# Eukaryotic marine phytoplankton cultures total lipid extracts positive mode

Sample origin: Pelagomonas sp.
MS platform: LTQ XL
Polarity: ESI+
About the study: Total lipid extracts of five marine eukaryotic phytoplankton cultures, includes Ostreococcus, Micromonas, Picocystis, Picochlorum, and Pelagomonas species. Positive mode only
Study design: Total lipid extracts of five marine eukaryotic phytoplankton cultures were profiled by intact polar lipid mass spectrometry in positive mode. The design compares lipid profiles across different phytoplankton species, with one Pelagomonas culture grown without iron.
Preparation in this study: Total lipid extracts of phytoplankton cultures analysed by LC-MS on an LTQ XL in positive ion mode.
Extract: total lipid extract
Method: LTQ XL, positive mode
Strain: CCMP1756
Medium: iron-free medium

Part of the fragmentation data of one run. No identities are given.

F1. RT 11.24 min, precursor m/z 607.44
199.129[630]
237.098[578]
239.154[1226]
241.219[1642]
243.141[887]
255.222[1050]
257.198[1780]
259.234[1067]
295.309[646]
331.266[2158]
333.311[6455]
335.401[2288]
417.405[606]
497.425[2686]
515.370[5410]
516.392[901]
523.458[640]
533.388[2028]
537.519[621]
565.522[637]
589.465[10000]
590.489[880]

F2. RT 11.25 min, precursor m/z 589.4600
225.192[971]
293.204[917]
305.330[810]
319.386[1052]
331.033[1079]
333.203[994]
359.379[854]
373.298[1511]
401.213[1026]
403.407[704]
413.238[1222]
417.370[861]
469.546[703]
471.398[1268]
479.684[1367]
497.537[6094]
515.463[10000]
516.410[806]
533.512[3984]
553.656[1113]
571.456[2732]
572.450[705]

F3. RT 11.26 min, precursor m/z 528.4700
198.159[1295]
283.262[956]
315.195[479]
328.247[420]
329.239[597]
331.268[1294]
332.252[405]
343.123[797]
355.267[610]
356.258[1246]
357.319[467]
371.299[8745]
372.272[2649]
403.247[665]
472.330[3440]
473.258[1296]
498.343[3682]
499.438[1256]
510.209[566]
512.302[1808]
513.352[10000]
514.474[2681]

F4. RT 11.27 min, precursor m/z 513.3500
184.109[352]
315.279[315]
316.208[725]
329.309[1234]
330.307[324]
340.316[222]
341.271[819]
343.237[998]
344.292[343]
355.232[798]
356.401[289]
357.358[582]
456.370[302]
457.381[540]
482.225[381]
483.224[224]
485.337[208]
495.421[224]
496.284[414]
497.512[3687]
498.356[10000]
499.428[2380]

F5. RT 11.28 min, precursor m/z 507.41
154.949[422]
171.041[706]
183.062[245]
199.163[263]
215.082[321]
227.136[275]
243.195[1575]
244.047[206]
259.097[526]
287.221[806]
381.203[10000]
382.312[1902]
421.264[4763]
422.377[1114]
435.328[250]
471.118[1187]
472.162[321]
489.159[844]

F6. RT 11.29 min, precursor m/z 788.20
241.170[670]
242.220[433]
257.295[698]
259.203[555]
331.227[1761]
332.333[923]
333.260[8916]
334.277[4131]
335.291[942]
336.390[609]
497.468[496]
498.415[450]
515.468[732]
516.520[881]
589.435[1226]
590.519[1583]
607.483[9067]
608.463[10000]
751.385[1569]
752.488[2181]
769.363[911]
770.266[938]

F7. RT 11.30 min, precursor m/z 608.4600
197.040[1478]
239.184[1832]
241.194[1621]
249.294[2230]
255.304[1531]
257.229[2004]
259.261[4343]
275.161[2090]
331.255[3691]
333.291[6558]
334.400[4578]
335.263[2349]
336.277[1545]
347.307[1505]
497.242[3967]
498.495[4187]
515.413[9648]
516.523[5518]
533.400[3286]
534.555[1610]
589.465[7905]
590.484[10000]

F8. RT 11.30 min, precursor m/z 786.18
239.200[338]
241.163[600]
255.238[233]
257.271[399]
259.310[301]
329.299[232]
331.348[1215]
333.258[6470]
335.308[703]
497.461[367]
515.483[969]
589.524[1440]
607.461[10000]
751.372[1978]
769.385[506]

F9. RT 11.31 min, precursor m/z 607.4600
241.082[2247]
255.176[1760]
257.290[1542]
259.288[1500]
293.137[1716]
331.333[2532]
333.346[6265]
335.367[3828]
351.251[1642]
359.306[1196]
361.272[1219]
387.245[1390]
391.289[1956]
401.332[1187]
419.215[1249]
455.332[1254]
479.499[1357]
483.396[1774]
497.446[4021]
515.427[10000]
533.459[1301]
589.417[8623]

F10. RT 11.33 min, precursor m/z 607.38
213.120[635]
239.094[1272]
241.205[1838]
243.184[1076]
255.254[922]
257.144[1967]
259.250[1140]
329.252[643]
331.228[2142]
333.239[5239]
335.372[2351]
351.410[664]
431.237[776]
471.363[697]
479.404[600]
497.445[2363]
515.396[4871]
533.377[1505]
565.625[597]
579.477[749]
589.460[10000]
590.532[673]

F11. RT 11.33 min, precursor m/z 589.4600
199.190[633]
231.193[506]
239.278[731]
253.205[586]
293.089[627]
309.238[660]
333.286[497]
335.380[721]
349.185[606]
387.448[584]
399.417[698]
401.389[637]
427.310[555]
459.523[664]
473.488[873]
479.563[1024]
497.428[6104]
515.465[10000]
533.449[3853]
534.406[1075]
561.476[527]
571.553[3677]

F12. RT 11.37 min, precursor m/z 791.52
515.286[1554]
516.667[637]
517.382[10000]
518.368[2324]
611.472[249]

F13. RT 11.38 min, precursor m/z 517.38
155.033[1031]
185.122[8110]
203.115[3613]
211.124[859]
241.130[9131]
242.196[435]
243.164[10000]
243.927[4395]
259.164[2278]
260.238[736]
299.127[3943]
354.300[934]
355.313[5205]
356.414[859]
368.956[551]
392.244[1327]
408.248[629]
409.242[868]
422.288[792]
428.227[1000]
447.369[1271]
461.450[787]

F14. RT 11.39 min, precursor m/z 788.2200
239.148[421]
241.259[739]
242.226[345]
257.143[429]
259.205[387]
331.248[1531]
333.275[6929]
334.289[3706]
335.335[798]
336.388[551]
497.494[343]
498.507[576]
515.475[987]
516.445[917]
589.442[946]
590.524[1656]
607.506[7285]
608.453[10000]
751.477[1477]
752.476[2338]
769.271[737]
770.351[677]

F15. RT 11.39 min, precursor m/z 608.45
215.193[1344]
227.004[1572]
239.225[2095]
241.274[2820]
243.246[2072]
255.192[1892]
257.319[1893]
259.254[4192]
267.055[1917]
331.398[4492]
332.339[1492]
333.298[7422]
334.345[3054]
335.367[3506]
498.525[2081]
515.516[8423]
516.543[8726]
533.500[2280]
534.590[5161]
572.517[1582]
589.417[6729]
590.544[10000]

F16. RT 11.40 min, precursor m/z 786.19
239.255[285]
241.222[635]
257.176[587]
259.241[276]
331.241[1589]
333.312[7080]
335.255[750]
495.419[469]
497.471[409]
515.445[840]
533.581[294]
589.529[1498]
607.473[10000]
733.448[394]
751.459[1746]
769.305[555]

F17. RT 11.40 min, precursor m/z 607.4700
215.182[1575]
221.270[1259]
239.167[1697]
243.197[1387]
251.123[1586]
253.207[1390]
255.253[2046]
257.249[3306]
331.288[2454]
333.313[5713]
379.433[1675]
409.478[1708]
419.389[1617]
431.265[1840]
435.316[1876]
469.469[2031]
487.391[1440]
497.510[4766]
515.435[8809]
533.598[3933]
571.500[1181]
589.437[10000]

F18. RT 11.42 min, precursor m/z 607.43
199.173[572]
237.181[603]
239.168[784]
241.165[1467]
243.141[784]
253.224[602]
255.176[950]
257.247[1390]
259.264[1090]
331.272[1968]
333.222[6011]
335.360[1930]
377.328[598]
431.393[787]
479.379[677]
497.380[2373]
515.429[5664]
516.478[947]
533.432[1871]
537.486[707]
589.417[10000]
590.545[1092]

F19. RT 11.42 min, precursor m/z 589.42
279.252[724]
293.286[776]
331.184[1733]
351.661[614]
377.340[662]
399.152[607]
401.186[773]
415.404[616]
417.403[1471]
427.453[807]
454.872[675]
473.240[813]
475.401[643]
487.683[828]
497.370[7002]
505.502[1028]
515.479[10000]
533.531[6519]
534.578[605]
553.654[768]
562.417[696]
571.513[2346]

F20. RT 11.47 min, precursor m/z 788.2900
239.229[253]
241.214[494]
242.256[247]
257.212[446]
331.233[1310]
332.259[887]
333.294[5791]
334.282[4077]
335.295[674]
336.318[493]
498.436[414]
515.516[616]
516.517[754]
589.480[569]
590.437[1526]
607.492[4189]
608.507[10000]
716.378[266]
751.533[893]
752.576[2024]
769.136[428]
770.351[764]

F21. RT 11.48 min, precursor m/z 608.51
237.223[1689]
239.151[1450]
241.197[1658]
243.298[1124]
255.269[1140]
257.315[2468]
258.243[1920]
331.291[2686]
332.287[2377]
333.354[3560]
334.358[2715]
335.411[1127]
336.320[1627]
419.386[1381]
497.456[1305]
498.498[3396]
515.425[4153]
516.488[4932]
533.390[2338]
534.452[1553]
589.391[3811]
590.430[10000]

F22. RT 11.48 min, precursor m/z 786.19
237.275[215]
239.210[436]
241.262[800]
255.223[232]
257.184[461]
259.208[434]
331.332[1088]
333.338[6821]
335.324[679]
495.395[344]
497.402[368]
515.531[1158]
533.536[291]
589.450[1357]
607.520[10000]
751.480[1606]
769.237[627]

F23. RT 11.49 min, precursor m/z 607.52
185.118[1125]
237.236[1954]
239.225[1182]
241.290[2438]
255.104[1661]
257.316[1924]
277.280[1367]
279.225[1124]
289.237[1160]
331.333[2346]
333.274[5469]
335.382[3145]
337.204[1185]
351.250[1292]
379.402[1444]
459.398[1290]
483.238[1140]
497.472[3394]
515.491[10000]
533.642[3281]
537.580[1279]
589.408[7275]

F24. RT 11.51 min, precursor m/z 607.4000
237.251[518]
239.065[1208]
241.303[1246]
243.167[734]
255.147[927]
257.184[1578]
259.138[974]
329.306[505]
331.262[1925]
333.364[5391]
335.301[1703]
413.388[612]
469.405[714]
497.419[2242]
515.440[4507]
516.479[918]
533.442[1681]
537.443[677]
565.449[522]
579.534[651]
589.477[10000]
590.574[967]

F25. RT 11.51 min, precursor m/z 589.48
239.177[835]
259.075[594]
263.213[577]
283.119[581]
295.255[1281]
313.179[612]
329.230[469]
331.167[498]
333.329[1323]
349.375[679]
371.398[490]
401.416[657]
413.226[1364]
417.383[931]
479.444[1202]
497.451[6182]
505.431[657]
515.474[10000]
519.441[526]
533.517[5083]
534.514[534]
571.506[2617]

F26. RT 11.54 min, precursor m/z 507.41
154.976[591]
171.100[771]
199.038[435]
215.146[327]
226.979[292]
243.086[1993]
251.037[205]
259.162[528]
287.205[611]
381.222[10000]
382.223[1792]
421.223[4473]
422.359[1526]
435.326[363]
488.561[240]
489.280[327]

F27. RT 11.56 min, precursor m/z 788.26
239.125[297]
241.230[382]
242.264[312]
257.191[601]
331.173[1486]
332.210[945]
333.295[6240]
334.304[4236]
335.337[531]
336.293[460]
496.346[352]
498.539[520]
516.529[889]
534.539[371]
589.464[508]
590.578[1537]
607.529[3391]
608.497[10000]
734.440[297]
751.613[789]
752.533[2039]
770.349[891]

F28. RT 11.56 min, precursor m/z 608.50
223.116[1490]
239.257[1982]
241.241[1462]
247.151[1610]
251.207[1575]
255.174[1522]
260.271[1633]
299.219[1672]
330.183[1744]
331.340[4541]
332.239[3672]
333.283[6987]
334.274[2227]
335.331[3218]
361.322[1716]
403.483[1836]
498.463[5732]
515.360[2418]
516.392[10000]
534.401[3030]
589.408[4976]
590.413[8511]

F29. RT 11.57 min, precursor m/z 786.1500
239.227[270]
241.229[627]
255.099[209]
257.195[528]
259.100[383]
331.218[1431]
333.276[6636]
335.352[952]
483.426[235]
495.322[325]
497.499[572]
515.489[977]
589.506[1350]
607.407[10000]
751.465[2018]
769.366[645]

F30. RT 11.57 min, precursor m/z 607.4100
173.158[1321]
209.201[1643]
213.116[1213]
239.202[3364]
241.170[2041]
255.156[2979]
257.288[2839]
321.250[2131]
331.303[3108]
333.365[6919]
335.305[2576]
349.335[1458]
413.365[1465]
415.314[1144]
427.409[1263]
487.456[1288]
497.447[4768]
515.381[8652]
525.341[1231]
533.641[2505]
565.425[1172]
589.484[10000]

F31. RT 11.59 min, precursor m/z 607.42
213.146[717]
239.223[978]
241.143[1343]
243.181[953]
255.279[1260]
257.244[1760]
259.193[1068]
331.311[2354]
333.228[4932]
335.197[2394]
337.386[621]
351.330[585]
471.278[610]
497.448[2262]
515.455[5327]
516.529[817]
523.433[578]
533.429[1732]
534.507[582]
551.386[693]
589.433[10000]
590.584[763]

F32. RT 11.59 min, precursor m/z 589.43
195.159[732]
221.234[693]
239.178[894]
251.263[715]
295.328[770]
331.313[743]
361.292[685]
371.254[795]
375.191[660]
391.333[675]
401.461[1676]
413.303[867]
417.270[956]
455.501[1222]
473.555[1082]
497.495[5679]
505.256[1136]
515.394[10000]
516.514[1820]
533.502[4390]
561.674[648]
571.602[2395]

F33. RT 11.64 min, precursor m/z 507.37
155.010[581]
171.054[895]
199.114[646]
215.143[489]
227.181[296]
243.064[2283]
244.051[265]
259.073[710]
287.205[867]
381.214[10000]
382.247[1384]
421.243[5493]
422.310[1217]
435.278[470]
489.296[200]

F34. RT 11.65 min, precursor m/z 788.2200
241.273[670]
257.184[457]
258.117[355]
259.314[375]
331.250[1384]
332.318[940]
333.283[6323]
334.227[3877]
335.243[894]
336.323[544]
497.432[318]
498.550[421]
515.390[517]
516.506[1084]
589.508[635]
590.590[1495]
607.488[5088]
608.526[10000]
751.390[948]
752.448[2349]
769.248[495]
770.340[846]

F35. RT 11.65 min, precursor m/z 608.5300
213.163[2343]
241.160[1698]
243.224[1364]
257.216[1639]
259.232[3499]
329.343[1624]
331.342[4561]
332.233[3320]
333.353[4236]
334.376[2595]
336.367[1566]
401.314[1410]
497.275[1387]
515.546[5923]
516.507[7217]
524.341[1991]
533.397[2717]
538.617[1539]
551.427[2035]
579.686[1536]
589.558[7759]
590.569[10000]

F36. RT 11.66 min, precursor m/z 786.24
239.235[447]
241.201[599]
257.274[600]
259.242[481]
331.272[1534]
333.258[6855]
335.328[640]
495.359[310]
497.465[392]
515.485[840]
533.548[280]
589.448[1160]
607.437[10000]
733.462[289]
751.448[2064]
769.406[289]

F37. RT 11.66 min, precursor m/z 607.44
225.195[1880]
239.219[3613]
241.176[3132]
253.175[1709]
255.201[1716]
257.272[4019]
259.221[3289]
331.321[4250]
333.293[7051]
335.354[2325]
337.259[1534]
349.411[2062]
431.350[1715]
471.465[1516]
485.493[1825]
497.468[5400]
515.413[9360]
523.526[1716]
533.482[3015]
537.412[1965]
571.503[2170]
589.535[10000]

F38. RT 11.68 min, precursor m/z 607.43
213.103[543]
215.190[562]
239.230[811]
241.153[1625]
243.275[713]
253.271[554]
255.154[967]
257.286[1796]
259.270[1154]
329.316[742]
331.348[1655]
333.224[5249]
335.365[1625]
431.451[565]
497.377[2192]
515.399[5337]
516.487[858]
523.410[546]
533.484[2009]
551.447[535]
589.459[10000]
590.585[1165]

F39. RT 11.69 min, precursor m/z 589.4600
225.199[483]
239.040[568]
254.916[476]
277.209[847]
331.308[852]
333.187[1262]
349.219[539]
373.240[500]
375.399[795]
379.292[490]
405.174[476]
435.655[522]
441.390[530]
455.402[507]
469.535[527]
479.425[805]
487.560[477]
491.470[548]
497.426[5850]
515.442[10000]
533.381[4973]
571.473[2019]

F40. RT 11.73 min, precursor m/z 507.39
155.035[634]
171.095[768]
199.092[485]
214.997[468]
243.092[2563]
244.122[281]
259.169[685]
287.162[1114]
381.216[10000]
382.187[1931]
421.230[6982]
422.298[1505]
435.285[597]
488.351[237]
489.281[291]

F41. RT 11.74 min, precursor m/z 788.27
239.236[254]
241.183[444]
257.263[398]
259.204[293]
331.288[834]
332.408[944]
333.302[5034]
334.247[3442]
335.293[631]
336.385[450]
497.435[285]
498.496[526]
515.415[335]
516.477[754]
589.421[444]
590.476[1257]
607.489[3174]
608.442[10000]
609.462[303]
751.401[361]
752.437[2054]
770.139[840]

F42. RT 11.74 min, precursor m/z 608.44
175.144[1191]
213.067[1139]
239.153[1733]
255.210[1572]
257.246[1697]
259.201[1771]
319.331[1157]
331.295[2703]
332.336[1368]
333.345[3401]
334.238[2445]
335.323[3059]
336.332[1137]
497.384[1268]
498.452[2920]
515.609[5640]
516.582[6909]
534.496[3989]
538.525[1293]
580.635[1227]
589.645[3875]
590.481[10000]

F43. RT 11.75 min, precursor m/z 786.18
239.167[369]
241.215[671]
255.235[281]
257.205[552]
259.256[411]
331.289[1599]
333.336[6821]
335.271[1030]
495.254[269]
497.524[473]
515.396[865]
533.538[260]
589.546[1614]
607.431[10000]
733.437[229]
751.379[2091]
769.414[346]

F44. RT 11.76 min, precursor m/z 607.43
215.195[1142]
237.123[1478]
239.123[3401]
241.205[2451]
255.142[1770]
257.241[2371]
265.167[1483]
267.281[1027]
303.336[1059]
331.253[2126]
333.294[6416]
335.399[2316]
363.365[1096]
403.377[1631]
413.419[1197]
417.348[1348]
487.348[1272]
495.496[1225]
515.433[8306]
523.562[1037]
533.438[2673]
589.511[10000]

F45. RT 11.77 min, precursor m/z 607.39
213.120[715]
237.120[641]
239.200[1110]
241.244[1580]
243.286[714]
255.160[970]
257.174[1504]
259.228[1086]
329.201[542]
331.326[1591]
333.208[5693]
335.286[2561]
417.321[671]
497.421[2661]
509.473[623]
515.419[5464]
516.374[874]
523.413[715]
533.412[1771]
579.570[794]
589.469[10000]
590.521[1136]

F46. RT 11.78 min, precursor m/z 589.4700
225.177[619]
241.164[598]
305.260[776]
331.250[1046]
333.340[1449]
337.366[587]
359.318[627]
387.258[613]
391.662[776]
401.348[720]
413.249[550]
415.701[543]
455.419[616]
469.497[755]
479.228[642]
487.343[774]
497.465[5107]
505.476[1045]
515.461[10000]
519.425[556]
533.490[2839]
571.518[1769]

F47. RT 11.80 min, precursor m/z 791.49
515.351[1464]
517.288[10000]
518.333[2268]

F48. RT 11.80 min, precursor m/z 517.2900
185.017[4976]
206.996[486]
210.917[570]
218.160[404]
241.080[5835]
243.175[10000]
258.993[2260]
285.947[1799]
299.234[3723]
353.341[482]
355.104[3435]
368.163[1178]
406.350[414]
409.111[728]
413.764[682]
425.318[570]
426.950[1810]
433.514[429]
443.211[1184]
461.243[1768]
462.528[830]
499.741[969]

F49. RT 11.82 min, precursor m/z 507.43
155.039[611]
171.014[694]
183.113[228]
199.248[456]
215.191[494]
227.165[339]
243.095[2152]
244.147[254]
259.116[633]
287.197[889]
381.186[10000]
382.263[2246]
421.215[7183]
422.280[1555]
435.327[706]
471.230[214]
489.134[258]
507.429[574]

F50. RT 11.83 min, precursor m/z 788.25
241.284[570]
257.274[526]
329.389[239]
331.291[1438]
332.254[842]
333.275[6533]
334.258[3494]
335.311[684]
336.354[561]
497.375[355]
498.554[420]
515.451[441]
516.537[775]
589.408[566]
590.434[1125]
607.450[4500]
608.546[10000]
734.564[261]
751.381[1053]
752.394[1932]
769.139[437]
770.144[758]

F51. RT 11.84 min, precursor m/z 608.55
241.178[1284]
243.251[1593]
253.172[1659]
255.189[1919]
257.294[2771]
333.375[4736]
334.307[1600]
335.304[3794]
354.402[1372]
363.409[1366]
487.747[1414]
497.444[1884]
498.498[3442]
505.493[1237]
515.533[2654]
516.515[7144]
533.385[2949]
534.483[1870]
538.538[1174]
551.551[1196]
589.504[8062]
590.497[10000]

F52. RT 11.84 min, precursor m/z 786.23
239.200[243]
241.212[538]
255.204[226]
257.205[547]
259.188[384]
331.260[1731]
333.233[7173]
335.272[803]
495.223[448]
497.439[629]
515.426[1014]
533.454[280]
537.487[214]
589.473[1379]
607.460[10000]
733.521[326]
751.471[2156]
769.249[608]

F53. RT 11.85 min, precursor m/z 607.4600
213.213[910]
253.144[1226]
257.259[1801]
259.289[919]
331.307[1957]
333.300[4531]
335.277[1848]
337.278[1075]
343.311[1075]
383.239[910]
403.303[951]
416.767[968]
431.320[1240]
473.514[905]
483.397[969]
487.357[1103]
497.397[2390]
515.475[6807]
533.354[1143]
551.310[965]
565.375[1320]
589.534[10000]

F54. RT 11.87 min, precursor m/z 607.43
213.092[551]
239.113[1105]
241.243[1462]
253.164[493]
255.133[972]
257.121[1512]
259.196[1054]
329.213[583]
331.195[1976]
333.367[4685]
335.251[2273]
337.263[515]
347.320[523]
487.388[574]
497.457[2087]
515.406[5205]
516.497[622]
523.432[538]
533.421[1235]
579.588[539]
589.434[10000]
590.568[989]

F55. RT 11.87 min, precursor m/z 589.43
213.021[1028]
225.025[1298]
239.170[969]
307.337[1229]
317.198[803]
329.217[927]
333.379[940]
351.290[933]
373.301[829]
387.412[2456]
413.330[1025]
427.344[804]
469.465[1552]
479.258[1903]
491.508[861]
497.559[5259]
498.437[815]
506.749[873]
515.386[10000]
533.404[4260]
534.353[1252]
571.391[5400]

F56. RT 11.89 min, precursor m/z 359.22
120.911[2162]
132.999[3831]
147.081[250]
149.054[266]
163.050[569]
164.952[10000]
167.013[484]
176.993[1716]
191.066[236]
209.024[4312]
221.166[315]
235.135[451]
252.951[1586]
271.205[1003]
315.198[992]

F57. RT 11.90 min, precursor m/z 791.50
515.366[1338]
517.276[10000]
518.296[2352]

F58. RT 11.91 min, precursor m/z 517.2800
184.995[8301]
186.195[593]
203.055[2274]
241.025[5142]
243.104[10000]
259.061[2178]
260.142[444]
299.207[1666]
300.099[941]
355.326[5493]
357.296[764]
369.228[2642]
409.350[565]
413.426[448]
421.012[693]
422.342[469]
443.102[607]
457.158[939]
461.308[583]
490.594[905]
499.272[709]
500.523[654]

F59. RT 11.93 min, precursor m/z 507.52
154.941[684]
170.911[847]
182.997[216]
199.033[569]
215.169[392]
227.154[422]
243.137[2769]
244.242[308]
259.125[950]
287.222[911]
381.209[10000]
382.206[1534]
421.229[7578]
422.259[2101]
435.327[799]
436.403[292]
449.317[287]
488.424[319]
489.403[234]

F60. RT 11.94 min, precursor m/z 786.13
239.209[348]
241.222[762]
255.236[208]
257.191[511]
259.194[363]
329.250[202]
331.250[1553]
333.265[7524]
335.342[1033]
495.353[343]
497.406[540]
515.443[1000]
533.456[206]
537.371[200]
589.489[1444]
607.533[10000]
733.380[319]
751.531[2296]
769.394[457]
